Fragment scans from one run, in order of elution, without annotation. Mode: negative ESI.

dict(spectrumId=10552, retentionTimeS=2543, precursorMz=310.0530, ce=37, ms2=[(170.0435, 100), (102.0564, 86), (300.2258, 62), (174.0778, 58)])

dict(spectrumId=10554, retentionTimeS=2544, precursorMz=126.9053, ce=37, ms2=[(126.9053, 100), (70.9794, 1)])

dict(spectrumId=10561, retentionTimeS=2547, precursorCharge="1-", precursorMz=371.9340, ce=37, ms2=[(126.9055, 100), (260.0495, 27), (68.6575, 22), (62.5744, 21), (101.7414, 20)])

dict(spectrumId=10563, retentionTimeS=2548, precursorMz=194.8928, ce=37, ms2=[(126.9054, 100), (194.8936, 4)])

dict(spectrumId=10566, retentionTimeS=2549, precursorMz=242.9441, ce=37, ms2=[(174.9567, 100), (146.9614, 43), (118.9663, 7), (74.9489, 4)])

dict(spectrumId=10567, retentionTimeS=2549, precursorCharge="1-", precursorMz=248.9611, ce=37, ms2=[(112.9862, 100), (154.0296, 10), (54.8360, 9), (152.0715, 9), (132.2008, 8), (118.6568, 8), (50.7992, 8), (120.7197, 7)])

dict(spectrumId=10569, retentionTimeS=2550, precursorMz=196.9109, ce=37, ms2=[(126.9053, 100), (196.9116, 14), (88.6571, 4), (57.1517, 3), (52.5800, 3), (113.0051, 3), (80.2489, 3), (177.5306, 3)])

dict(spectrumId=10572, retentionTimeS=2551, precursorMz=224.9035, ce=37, ms2=[(126.9054, 100), (224.9038, 5)])

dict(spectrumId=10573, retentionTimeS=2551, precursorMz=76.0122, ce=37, ms2=[(76.0122, 100), (62.6538, 41), (58.6763, 39)])

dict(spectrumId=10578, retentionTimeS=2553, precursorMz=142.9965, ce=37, ms2=[(75.0089, 100), (72.1379, 9), (62.4759, 6), (69.2906, 6)])

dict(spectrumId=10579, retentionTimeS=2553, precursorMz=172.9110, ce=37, ms2=[(75.0090, 100), (154.9478, 49), (52.9500, 3), (85.9444, 2)])

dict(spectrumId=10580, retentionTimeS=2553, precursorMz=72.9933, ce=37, ms2=[(61.4029, 100)])

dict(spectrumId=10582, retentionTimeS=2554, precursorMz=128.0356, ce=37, ms2=[(128.0361, 100), (126.3639, 15), (61.0696, 14), (73.6322, 13), (67.0836, 12)])

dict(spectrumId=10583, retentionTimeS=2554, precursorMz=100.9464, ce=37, ms2=[(100.9465, 100), (72.0774, 18), (72.0812, 17), (79.0714, 10), (61.9912, 9)])

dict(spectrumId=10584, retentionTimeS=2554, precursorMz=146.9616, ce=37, ms2=[(59.7410, 100), (58.5525, 98), (51.5312, 95), (118.4609, 85), (70.9522, 84)])

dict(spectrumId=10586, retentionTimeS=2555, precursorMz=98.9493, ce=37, ms2=[(98.9493, 100), (73.0723, 3)])

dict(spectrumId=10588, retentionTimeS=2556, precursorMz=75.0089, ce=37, ms2=[(75.0090, 100), (72.9933, 7)])

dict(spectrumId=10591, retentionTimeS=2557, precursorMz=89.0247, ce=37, ms2=[(89.0246, 100), (73.4133, 25), (57.1376, 22), (77.7518, 22)])

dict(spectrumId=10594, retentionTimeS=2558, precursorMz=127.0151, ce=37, ms2=[(126.9054, 100), (127.0498, 1)])

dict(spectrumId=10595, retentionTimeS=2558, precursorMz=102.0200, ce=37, ms2=[(69.4459, 100), (91.3817, 98), (68.1880, 91), (62.3537, 85)])

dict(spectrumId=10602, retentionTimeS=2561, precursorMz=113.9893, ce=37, ms2=[(77.9014, 100), (66.1261, 97), (91.3176, 90), (69.3924, 85), (77.5508, 82), (88.0080, 78)])

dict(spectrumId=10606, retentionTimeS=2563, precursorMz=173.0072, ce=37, ms2=[(75.0090, 100), (154.9479, 54), (63.5616, 3), (58.3971, 3), (55.3412, 2), (64.6608, 2), (62.5870, 2), (64.1900, 2)])

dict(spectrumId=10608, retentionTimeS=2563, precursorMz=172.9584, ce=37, ms2=[(75.0089, 100), (154.9480, 53), (172.9588, 4), (93.0659, 3), (97.0862, 3)])

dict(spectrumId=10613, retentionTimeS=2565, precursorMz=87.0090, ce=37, ms2=[(72.9562, 100), (81.9551, 69), (56.4762, 66)])

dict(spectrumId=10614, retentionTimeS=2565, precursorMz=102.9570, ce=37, ms2=[(99.2831, 100), (79.0182, 96), (91.2453, 86), (95.4976, 83), (70.4985, 83), (66.2019, 83), (79.7123, 80), (69.0380, 78)])

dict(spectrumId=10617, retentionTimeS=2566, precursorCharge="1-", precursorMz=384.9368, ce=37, ms2=[(112.9861, 100), (253.1223, 19), (347.9230, 17), (313.0053, 15), (149.1814, 15)])

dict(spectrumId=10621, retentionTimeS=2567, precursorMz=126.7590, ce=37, ms2=[(126.9055, 100), (127.0493, 1)])

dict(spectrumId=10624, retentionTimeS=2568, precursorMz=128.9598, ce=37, ms2=[(50.9082, 100), (50.5183, 98), (88.8761, 93), (77.8457, 88), (50.2864, 84)])

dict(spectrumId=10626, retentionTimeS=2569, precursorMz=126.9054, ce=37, ms2=[(126.9053, 100), (70.9787, 1)])

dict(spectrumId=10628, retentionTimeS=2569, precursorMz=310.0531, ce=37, ms2=[(174.0779, 100), (170.0439, 90), (102.0561, 72), (296.7309, 58), (163.8411, 47), (260.0831, 44)])

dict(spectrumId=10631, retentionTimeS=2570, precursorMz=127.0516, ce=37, ms2=[(126.9052, 100)])

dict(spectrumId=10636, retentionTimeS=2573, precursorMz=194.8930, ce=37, ms2=[(126.9053, 100), (194.8927, 5)])

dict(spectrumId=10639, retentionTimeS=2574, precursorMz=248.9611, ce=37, ms2=[(112.9858, 100), (71.7297, 15), (71.7328, 10), (83.2689, 9), (59.7174, 8), (50.2015, 8)])

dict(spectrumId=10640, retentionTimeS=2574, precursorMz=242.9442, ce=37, ms2=[(174.9564, 100), (146.9614, 71), (118.9668, 8), (86.8690, 6), (63.9206, 6), (80.1087, 6)])

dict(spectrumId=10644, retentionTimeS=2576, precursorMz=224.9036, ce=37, ms2=[(126.9054, 100), (224.9037, 4)])

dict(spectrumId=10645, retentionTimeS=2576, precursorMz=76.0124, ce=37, ms2=[(76.0124, 100), (51.4445, 29)])

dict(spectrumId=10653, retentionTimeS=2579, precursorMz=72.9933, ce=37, ms2=[(68.3874, 100), (68.9232, 96)])

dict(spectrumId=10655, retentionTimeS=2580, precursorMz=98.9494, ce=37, ms2=[(98.9494, 100), (73.0736, 3), (90.8314, 3), (77.4097, 3), (68.1013, 2), (54.5045, 2)])

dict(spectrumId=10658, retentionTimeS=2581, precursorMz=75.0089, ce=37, ms2=[(75.0090, 100), (72.9933, 6)])

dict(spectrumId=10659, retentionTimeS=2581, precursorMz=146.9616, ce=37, ms2=[(57.4060, 100), (110.0706, 94), (75.5068, 94), (65.0750, 91), (80.8592, 83), (61.9713, 80)])

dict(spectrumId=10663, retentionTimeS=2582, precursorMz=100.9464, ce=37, ms2=[(100.9464, 100), (96.9790, 9), (86.6963, 9), (64.2046, 9)])

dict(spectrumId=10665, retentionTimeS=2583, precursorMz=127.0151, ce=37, ms2=[(126.9053, 100)])

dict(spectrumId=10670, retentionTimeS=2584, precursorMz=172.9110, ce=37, ms2=[(75.0090, 100), (154.9478, 56), (149.0299, 3), (54.0695, 3)])

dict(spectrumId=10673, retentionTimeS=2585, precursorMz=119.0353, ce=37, ms2=[(72.9932, 100), (72.2804, 92), (72.2771, 83), (77.2294, 64), (94.1931, 56)])

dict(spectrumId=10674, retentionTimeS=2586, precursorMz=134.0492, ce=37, ms2=[(134.0477, 100), (107.0364, 33), (92.0259, 7), (78.9951, 5), (67.0774, 5), (76.0072, 5), (61.0403, 5)])

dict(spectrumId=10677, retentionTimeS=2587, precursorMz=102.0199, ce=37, ms2=[(86.5574, 100)])

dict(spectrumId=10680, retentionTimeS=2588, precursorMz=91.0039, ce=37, ms2=[(72.5517, 100), (83.7839, 65)])

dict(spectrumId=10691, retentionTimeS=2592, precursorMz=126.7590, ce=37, ms2=[(126.9053, 100)])

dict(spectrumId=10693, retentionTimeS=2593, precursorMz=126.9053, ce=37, ms2=[(126.9054, 100)])

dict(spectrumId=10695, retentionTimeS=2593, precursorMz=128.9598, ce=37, ms2=[(64.8453, 100), (85.5915, 98), (107.8995, 96), (124.6317, 94), (57.2226, 94), (64.3189, 91)])

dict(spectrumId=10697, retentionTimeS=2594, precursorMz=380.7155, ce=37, ms2=[(126.9055, 100), (380.7164, 9), (363.4153, 6), (133.8891, 5), (211.0776, 5), (50.0621, 4), (60.0607, 4)])

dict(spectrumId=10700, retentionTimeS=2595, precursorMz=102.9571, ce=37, ms2=[(71.2859, 100), (65.6331, 21), (91.1792, 17), (89.8309, 17), (75.2847, 15)])

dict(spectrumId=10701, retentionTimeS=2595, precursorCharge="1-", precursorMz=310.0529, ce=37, ms2=[(170.0439, 100), (72.4063, 84), (270.1707, 55), (87.5994, 54), (53.9119, 54), (77.6433, 54), (54.1440, 53), (70.2445, 48)])

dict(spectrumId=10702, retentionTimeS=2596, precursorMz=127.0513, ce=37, ms2=[(126.9054, 100)])

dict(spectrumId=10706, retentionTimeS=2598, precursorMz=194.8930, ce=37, ms2=[(126.9054, 100), (194.8935, 5)])

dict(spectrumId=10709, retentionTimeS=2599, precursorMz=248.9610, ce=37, ms2=[(112.9861, 100), (80.5612, 11), (236.8420, 9), (88.2954, 9), (82.5516, 9), (50.8601, 8)])

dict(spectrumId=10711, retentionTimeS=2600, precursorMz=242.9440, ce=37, ms2=[(174.9566, 100), (146.9615, 82), (118.9668, 12), (72.2029, 10), (72.2062, 9), (171.5876, 7), (121.3741, 7), (51.3821, 7), (155.2544, 7)])

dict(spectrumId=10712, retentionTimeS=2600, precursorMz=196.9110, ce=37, ms2=[(126.9053, 100), (196.9114, 18), (69.6543, 4), (56.8318, 4), (76.1772, 4), (157.0504, 4), (121.7096, 3), (52.2815, 3)])

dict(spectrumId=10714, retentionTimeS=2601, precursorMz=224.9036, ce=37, ms2=[(126.9055, 100), (71.8901, 2)])

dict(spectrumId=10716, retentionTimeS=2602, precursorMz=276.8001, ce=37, ms2=[(126.9053, 100), (276.7999, 91), (99.0941, 3), (216.0252, 3)])

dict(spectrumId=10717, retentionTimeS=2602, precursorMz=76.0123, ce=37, ms2=[(76.0123, 100), (60.3710, 19), (58.0182, 19), (61.1323, 18)])

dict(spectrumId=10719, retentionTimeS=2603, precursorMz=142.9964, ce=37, ms2=[(75.0089, 100), (70.9856, 43), (88.3239, 7), (60.6138, 6), (54.2448, 6), (50.9694, 6), (58.4074, 6)])

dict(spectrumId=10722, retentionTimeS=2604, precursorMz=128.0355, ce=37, ms2=[(128.0357, 100), (72.3846, 25), (60.9440, 13), (67.1264, 13)])

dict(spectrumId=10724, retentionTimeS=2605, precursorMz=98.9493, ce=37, ms2=[(98.9493, 100), (76.4090, 3), (72.6563, 3), (89.9011, 3), (77.9597, 3), (52.8453, 2)])

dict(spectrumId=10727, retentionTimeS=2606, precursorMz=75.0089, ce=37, ms2=[(75.0089, 100), (72.9934, 7)])

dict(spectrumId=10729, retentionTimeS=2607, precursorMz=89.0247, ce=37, ms2=[(89.0246, 100)])

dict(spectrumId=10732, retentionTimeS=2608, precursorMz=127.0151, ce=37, ms2=[(126.9054, 100), (127.0496, 1)])

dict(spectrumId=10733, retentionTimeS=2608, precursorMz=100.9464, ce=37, ms2=[(100.9463, 100), (83.8661, 8), (54.9032, 7), (93.9214, 7)])

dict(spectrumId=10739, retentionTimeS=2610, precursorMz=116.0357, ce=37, ms2=[(72.0762, 100), (72.0795, 87), (50.0478, 77), (54.0512, 63)])

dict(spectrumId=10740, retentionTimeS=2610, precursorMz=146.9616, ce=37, ms2=[(112.5792, 100), (93.0565, 97), (113.8986, 96), (65.6323, 91), (53.2012, 91), (72.8102, 89)])

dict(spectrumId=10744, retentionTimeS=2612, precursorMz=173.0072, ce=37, ms2=[(75.0090, 100), (154.9480, 45), (72.2772, 3), (56.1443, 2)])

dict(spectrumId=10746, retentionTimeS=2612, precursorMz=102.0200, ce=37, ms2=[(65.2318, 100), (65.6726, 73), (69.4230, 71), (63.9139, 67), (69.6111, 63)])

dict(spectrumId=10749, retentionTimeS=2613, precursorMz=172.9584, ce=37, ms2=[(75.0089, 100), (154.9478, 48), (172.9580, 4), (154.1474, 2), (95.9008, 2)])

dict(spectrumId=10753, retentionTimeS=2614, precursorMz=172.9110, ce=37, ms2=[(75.0089, 100), (154.9480, 43), (72.6729, 5), (52.5570, 3), (72.6766, 3), (103.1709, 3), (112.6311, 3), (89.4999, 3), (71.6157, 3), (93.3903, 3), (58.3855, 3)])

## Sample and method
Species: Mus musculus
Acquired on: Thermo Q Exactive Plus Orbitrap
Treatment: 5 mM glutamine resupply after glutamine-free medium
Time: 60 min after glutamine
Genotype: wild type
Material: primary hepatocytes
Sample: chromatography: Other; HILICpak VT50 2D column (150 mm x 2.0 mm, 5 µm particle size, Shodex, Japan)
Data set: GLS2KO vs WT mouse hepatocytes
